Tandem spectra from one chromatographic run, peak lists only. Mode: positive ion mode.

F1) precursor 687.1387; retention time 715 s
- 87.0448 (3.59),
- 117.0918 (3.95),
- 226.9531 (5.93),
- 389.2499 (3.66),
- 438.2848 (3.20),
- 438.7927 (4.03),
- 496.3369 (3.20),
- 525.3605 (3.11),
- 563.3771 (4.00),
- 583.3871 (3.16),
- 667.7929 (3.20),
- 679.4638 (4.10),
- 685.4306 (5.08),
- 687.1393 (100.00)

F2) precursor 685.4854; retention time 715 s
- 87.0455 (46.46),
- 158.9642 (38.53),
- 175.1317 (33.72),
- 226.9530 (100.00),
- 380.2420 (48.17),
- 389.2513 (46.46),
- 409.2659 (39.09),
- 438.2889 (45.90),
- 447.2937 (39.38),
- 467.3072 (39.65),
- 467.8117 (35.13),
- 496.8307 (35.69),
- 505.3375 (50.73),
- 621.4230 (49.85)

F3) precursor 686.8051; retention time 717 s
- 87.0450 (4.21),
- 158.9618 (2.68),
- 226.9500 (3.82),
- 389.2495 (4.79),
- 409.2687 (4.11),
- 438.2921 (5.43),
- 447.2936 (3.77),
- 467.3147 (4.22),
- 496.3274 (3.96),
- 505.3342 (3.41),
- 554.3770 (2.87),
- 563.3732 (3.04),
- 679.4578 (3.26),
- 686.8034 (100.00)

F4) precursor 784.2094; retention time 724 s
- 158.9651 (9.21),
- 226.9527 (14.96),
- 351.2273 (5.28),
- 380.2512 (9.54),
- 389.2515 (5.21),
- 409.7728 (5.54),
- 438.2924 (8.96),
- 447.2942 (5.48),
- 467.3087 (7.81),
- 467.8141 (5.58),
- 496.3318 (9.02),
- 525.3472 (6.59),
- 554.3729 (7.38),
- 784.2138 (100.00)

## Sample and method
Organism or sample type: Mus musculus
MS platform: maXis
Preparation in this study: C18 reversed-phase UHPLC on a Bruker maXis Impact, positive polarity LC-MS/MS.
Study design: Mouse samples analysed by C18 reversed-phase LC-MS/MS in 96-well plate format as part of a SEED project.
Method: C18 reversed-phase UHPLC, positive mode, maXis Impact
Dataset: SEED - select analysis files
Repository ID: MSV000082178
